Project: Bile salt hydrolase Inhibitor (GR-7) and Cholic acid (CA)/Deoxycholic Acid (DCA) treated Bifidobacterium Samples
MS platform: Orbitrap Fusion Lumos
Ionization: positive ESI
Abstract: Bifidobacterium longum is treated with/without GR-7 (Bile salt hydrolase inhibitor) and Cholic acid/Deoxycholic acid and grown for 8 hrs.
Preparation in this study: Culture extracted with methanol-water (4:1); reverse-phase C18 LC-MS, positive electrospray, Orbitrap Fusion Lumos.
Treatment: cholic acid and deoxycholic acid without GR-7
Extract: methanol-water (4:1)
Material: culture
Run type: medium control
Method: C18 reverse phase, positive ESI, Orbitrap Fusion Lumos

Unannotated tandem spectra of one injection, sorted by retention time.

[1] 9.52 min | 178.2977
134.097 / 999; 89.090 / 513; 152.102 / 497; 56.077 / 449

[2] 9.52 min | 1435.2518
1435.254 / 999; 1429.395 / 440; 1433.323 / 434; 666.104 / 316; 864.448 / 313; 400.494 / 287;
197.985 / 272; 261.763 / 267; 1171.376 / 265; 853.600 / 264; 1141.364 / 262; 168.165 / 243;
218.153 / 231

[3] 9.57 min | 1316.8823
1231.900 / 999; 1096.072 / 270; 941.147 / 259; 447.157 / 248; 677.689 / 215; 394.232 / 204;
188.773 / 185; 181.981 / 160

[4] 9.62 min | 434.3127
434.313 / 999; 376.260 / 133; 175.202 / 23; 73.943 / 22; 328.830 / 20; 156.046 / 20;
268.099 / 20; 286.266 / 19; 105.132 / 19

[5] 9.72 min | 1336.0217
1326.039 / 999; 1334.380 / 837; 1329.157 / 688; 1272.173 / 649; 1324.651 / 623; 413.445 / 479;
142.841 / 436; 141.876 / 392

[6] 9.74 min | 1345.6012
1260.713 / 999; 1339.783 / 461; 1260.529 / 455; 1260.257 / 369; 483.539 / 347; 264.834 / 302;
851.611 / 300; 515.933 / 279; 616.800 / 276; 395.940 / 273; 124.896 / 207

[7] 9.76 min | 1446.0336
1343.614 / 999; 1260.182 / 519; 801.289 / 431; 1330.136 / 428; 1415.567 / 417; 782.031 / 373;
970.726 / 371; 1079.043 / 369; 604.835 / 365; 970.859 / 364; 196.243 / 360; 889.885 / 346;
204.101 / 325; 155.042 / 291; 134.900 / 271; 149.869 / 260

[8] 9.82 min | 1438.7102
1352.805 / 999; 1437.093 / 591; 1434.206 / 466; 1090.211 / 382; 1090.356 / 382; 1071.198 / 364;
225.087 / 324; 390.031 / 308; 203.089 / 288; 132.056 / 268; 129.103 / 250; 150.840 / 246

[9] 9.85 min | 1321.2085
1273.918 / 999; 1301.330 / 857; 1305.220 / 784; 437.310 / 529; 516.389 / 528; 663.354 / 510;
266.976 / 458; 287.356 / 456; 226.894 / 395; 135.901 / 394

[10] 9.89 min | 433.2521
376.202 / 999; 344.176 / 193; 359.199 / 165; 375.199 / 122; 412.422 / 54; 178.068 / 52;
336.357 / 49; 93.928 / 46

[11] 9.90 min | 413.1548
178.295 / 999; 178.305 / 638; 413.155 / 182; 85.860 / 47; 112.316 / 40; 89.388 / 39;
73.582 / 38; 305.607 / 37; 106.053 / 34

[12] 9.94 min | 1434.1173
1331.599 / 999; 1434.100 / 639; 633.851 / 489; 1151.657 / 445; 602.414 / 426; 1114.303 / 416;
456.447 / 392; 213.252 / 390; 1333.708 / 389; 186.896 / 383; 263.878 / 356

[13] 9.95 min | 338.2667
338.267 / 999; 303.199 / 31; 141.944 / 30; 272.336 / 30; 88.924 / 29; 133.851 / 26;
237.746 / 25; 174.834 / 25; 99.115 / 24; 71.925 / 23

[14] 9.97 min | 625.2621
625.262 / 999; 539.187 / 51; 405.773 / 46; 272.117 / 45; 117.966 / 42; 285.825 / 42;
76.061 / 40; 244.309 / 40; 558.212 / 40; 247.219 / 40; 433.167 / 39

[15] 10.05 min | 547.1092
132.905 / 999; 119.085 / 122; 547.113 / 91; 280.261 / 59; 120.089 / 50; 152.810 / 47;
88.120 / 43

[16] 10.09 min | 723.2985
723.303 / 999; 237.171 / 59; 215.036 / 54; 518.030 / 54; 89.966 / 51

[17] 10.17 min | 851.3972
437.193 / 999; 792.016 / 87; 303.221 / 87; 389.968 / 87; 574.237 / 86; 543.842 / 80;
676.911 / 80; 344.372 / 79; 350.295 / 70; 311.286 / 70; 296.263 / 66; 99.975 / 47;
108.914 / 45; 96.011 / 36

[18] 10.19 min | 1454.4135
1451.570 / 999; 307.944 / 678; 1446.572 / 524; 1335.279 / 513; 777.855 / 510; 503.567 / 497;
188.213 / 489; 573.416 / 485; 476.718 / 473; 178.169 / 466; 226.766 / 451; 135.921 / 384;
170.923 / 370

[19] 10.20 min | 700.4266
121.066 / 999; 133.087 / 966; 105.071 / 960; 683.405 / 833; 89.060 / 785; 700.431 / 763;
269.155 / 430; 177.113 / 380; 313.182 / 217; 131.086 / 179; 579.342 / 165; 147.081 / 161;
165.092 / 153; 87.044 / 131; 131.071 / 129; 223.113 / 115; 103.055 / 104; 119.050 / 99;
401.237 / 96; 221.140 / 93; 225.129 / 89; 175.098 / 88

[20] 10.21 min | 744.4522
105.070 / 999; 121.066 / 846; 133.087 / 772; 744.458 / 690; 89.060 / 688; 727.431 / 596;
269.155 / 431; 177.113 / 282; 147.081 / 183; 87.045 / 157; 313.182 / 129; 175.098 / 121;
165.092 / 110; 131.086 / 105; 95.050 / 101; 221.140 / 98; 251.145 / 82; 225.128 / 78;
103.055 / 77; 91.055 / 73; 149.097 / 69; 401.235 / 67

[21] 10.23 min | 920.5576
920.560 / 999; 494.251 / 584; 173.998 / 492; 330.811 / 489; 495.338 / 476; 121.065 / 405;
123.007 / 311; 118.866 / 276; 109.105 / 249; 100.017 / 241

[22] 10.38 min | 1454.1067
1372.081 / 999; 1364.378 / 815; 1369.132 / 759; 1364.595 / 641; 1394.617 / 619; 363.880 / 582;
193.178 / 532; 204.085 / 494; 229.207 / 463; 163.102 / 409; 165.835 / 390; 144.020 / 340

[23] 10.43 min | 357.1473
357.147 / 999; 178.296 / 259; 178.305 / 107; 100.467 / 53; 71.253 / 45

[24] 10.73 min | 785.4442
785.444 / 999; 125.000 / 319; 291.232 / 126; 169.026 / 105; 247.205 / 77; 257.078 / 59;
345.133 / 51; 98.984 / 48; 301.105 / 47; 275.839 / 43; 223.975 / 39; 254.213 / 38;
200.901 / 35; 121.065 / 26; 102.886 / 23; 98.087 / 20

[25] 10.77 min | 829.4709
829.470 / 999; 125.000 / 237; 169.026 / 84; 247.206 / 76; 257.079 / 62; 301.106 / 62;
291.233 / 60; 285.322 / 56; 451.154 / 55; 301.938 / 52; 133.086 / 47; 302.883 / 47;
231.812 / 47; 150.189 / 40; 98.985 / 38; 145.965 / 36; 128.945 / 35; 108.972 / 29

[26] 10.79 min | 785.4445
125.000 / 999; 728.391 / 381; 364.363 / 323; 416.810 / 281; 188.182 / 273; 121.065 / 261;
133.087 / 250; 158.045 / 237; 157.885 / 227; 125.955 / 212; 108.891 / 197; 105.928 / 177;
103.950 / 170

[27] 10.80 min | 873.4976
873.497 / 999; 125.000 / 281; 169.026 / 172; 345.130 / 157; 317.353 / 103; 423.372 / 88;
190.198 / 80; 134.037 / 61

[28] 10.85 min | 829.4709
829.470 / 999; 125.000 / 345; 562.189 / 167; 169.026 / 146; 232.038 / 111; 152.051 / 92;
97.017 / 64; 95.036 / 57

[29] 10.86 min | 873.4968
873.497 / 999; 125.000 / 265; 169.026 / 116; 379.428 / 88; 676.780 / 84; 125.005 / 56;
124.163 / 53; 102.059 / 42; 101.905 / 41

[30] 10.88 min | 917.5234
917.522 / 999; 125.000 / 260; 362.704 / 106; 476.512 / 101; 169.026 / 95; 409.281 / 85;
225.208 / 75; 98.984 / 71; 107.893 / 56; 114.111 / 52

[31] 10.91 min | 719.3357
371.165 / 999; 719.344 / 575; 702.734 / 248; 589.623 / 242; 280.141 / 239; 287.040 / 217;
449.922 / 215; 238.031 / 214; 87.005 / 201; 229.753 / 195; 145.181 / 190

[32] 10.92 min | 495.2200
105.033 / 999; 106.037 / 233; 211.079 / 172; 444.836 / 109; 479.217 / 102; 91.860 / 85

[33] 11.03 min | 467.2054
467.205 / 999; 355.080 / 221; 198.965 / 152; 311.089 / 101; 242.954 / 75; 353.902 / 35;
284.355 / 35; 243.106 / 33; 408.685 / 32; 190.904 / 32; 187.840 / 31

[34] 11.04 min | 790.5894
175.133 / 999; 117.091 / 968; 461.168 / 881; 291.218 / 710; 188.022 / 619; 140.834 / 488;
145.013 / 476; 106.897 / 387; 88.019 / 304

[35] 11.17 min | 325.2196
325.220 / 999; 195.083 / 107; 71.085 / 100; 139.021 / 82; 213.095 / 62; 134.841 / 39;
208.257 / 38; 104.050 / 38

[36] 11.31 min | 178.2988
134.096 / 999

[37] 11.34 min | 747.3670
747.372 / 999; 385.181 / 850; 426.208 / 97; 83.040 / 36; 497.449 / 25; 200.067 / 23;
726.432 / 23; 270.320 / 22; 610.501 / 19; 659.474 / 19; 123.950 / 19; 251.140 / 19;
226.005 / 19

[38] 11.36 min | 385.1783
178.303 / 999; 178.294 / 383; 192.743 / 152; 172.860 / 142; 375.762 / 140; 343.508 / 137;
139.744 / 134; 313.317 / 133; 64.534 / 129; 243.710 / 128; 94.158 / 117; 63.392 / 116;
203.430 / 115

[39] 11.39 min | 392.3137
392.314 / 999; 264.193 / 120; 351.194 / 54; 270.991 / 25; 250.178 / 24; 313.184 / 23;
313.120 / 22; 159.122 / 20; 191.855 / 20; 140.102 / 19; 77.110 / 19

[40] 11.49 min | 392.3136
392.314 / 999; 236.162 / 167; 250.178 / 67; 365.132 / 23; 85.078 / 22; 224.270 / 20;
110.041 / 19; 298.188 / 19; 104.107 / 18

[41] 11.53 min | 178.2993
91.054 / 999; 84.009 / 880; 111.079 / 824; 101.028 / 773; 96.077 / 769; 56.981 / 746;
96.865 / 733

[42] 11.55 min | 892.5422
105.070 / 999; 892.545 / 786; 225.127 / 644; 133.086 / 548; 357.435 / 529; 238.130 / 510;
608.676 / 497; 704.792 / 489; 262.860 / 467; 284.707 / 466; 198.833 / 431; 93.042 / 257

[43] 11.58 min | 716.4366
105.071 / 999; 699.414 / 587; 89.060 / 584; 595.352 / 493; 133.087 / 411; 716.441 / 297;
373.218 / 270; 225.129 / 255; 147.081 / 247; 646.504 / 152; 138.141 / 147; 335.356 / 134;
502.932 / 133; 685.808 / 131; 182.909 / 129; 223.113 / 128; 595.975 / 127; 265.086 / 126;
183.089 / 125; 177.113 / 120; 182.193 / 118; 128.143 / 114

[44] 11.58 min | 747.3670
747.373 / 999; 385.181 / 678; 426.207 / 53; 550.063 / 38; 467.552 / 37; 275.867 / 37;
286.690 / 37; 586.222 / 36; 195.228 / 35; 667.938 / 34; 308.692 / 33; 176.819 / 32;
264.094 / 31; 104.076 / 31

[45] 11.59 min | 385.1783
277.186 / 999; 140.887 / 893; 86.033 / 862; 264.717 / 844; 380.327 / 827; 116.860 / 764

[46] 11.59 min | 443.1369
385.178 / 999; 443.137 / 67; 80.948 / 60; 203.222 / 45; 201.961 / 45; 381.834 / 41;
373.880 / 40; 170.199 / 38; 70.890 / 37; 163.958 / 37

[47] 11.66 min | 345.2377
345.238 / 999; 62.982 / 205; 204.838 / 41; 79.114 / 38; 314.150 / 37; 126.158 / 37;
187.927 / 35; 64.086 / 35

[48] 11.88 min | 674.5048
133.086 / 999; 89.060 / 891; 620.803 / 836; 575.211 / 741; 471.240 / 735; 149.159 / 726;
542.527 / 726; 362.677 / 726; 137.966 / 723; 96.941 / 570

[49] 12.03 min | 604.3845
178.131 / 999; 177.127 / 858; 264.168 / 630; 263.164 / 497; 184.073 / 430; 208.105 / 426;
303.715 / 422; 265.170 / 403; 108.099 / 380; 121.065 / 372; 218.132 / 357; 255.006 / 340;
209.025 / 340; 207.101 / 326; 200.973 / 310; 217.778 / 300; 259.777 / 297; 308.983 / 297

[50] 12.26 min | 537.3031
537.304 / 999; 520.301 / 155; 239.108 / 39; 73.892 / 33; 470.145 / 31; 211.079 / 30;
312.370 / 30; 108.121 / 29; 195.083 / 29; 399.092 / 28; 433.996 / 27

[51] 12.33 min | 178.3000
134.096 / 999; 52.014 / 665; 52.925 / 603; 71.055 / 598; 75.030 / 591; 100.000 / 568;
50.976 / 542

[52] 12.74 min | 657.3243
657.325 / 999; 105.033 / 193; 640.322 / 65; 601.263 / 47; 95.049 / 28; 211.079 / 23;
318.278 / 16

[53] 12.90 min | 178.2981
134.097 / 999; 170.826 / 938; 76.983 / 741; 79.076 / 692; 77.894 / 636

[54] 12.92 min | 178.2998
134.096 / 999; 132.081 / 806; 149.120 / 664; 138.992 / 578; 151.010 / 492; 92.870 / 476;
103.941 / 447

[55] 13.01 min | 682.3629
637.305 / 999; 581.242 / 727; 682.363 / 420; 89.939 / 197; 431.011 / 189; 287.893 / 178;
243.216 / 168; 649.347 / 166

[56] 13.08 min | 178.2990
134.097 / 999; 156.860 / 413; 169.900 / 389; 107.061 / 387

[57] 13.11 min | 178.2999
134.096 / 999; 91.028 / 542; 142.079 / 534

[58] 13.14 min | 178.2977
134.096 / 999; 70.880 / 352; 86.102 / 339; 135.091 / 333; 149.120 / 327; 98.060 / 318;
81.880 / 299

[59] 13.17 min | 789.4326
731.379 / 999; 368.320 / 58; 764.284 / 56; 546.083 / 55; 646.821 / 48; 427.963 / 47;
460.752 / 45; 121.944 / 33; 97.917 / 23

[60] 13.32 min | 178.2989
134.096 / 999; 149.120 / 637; 155.053 / 365; 143.875 / 259
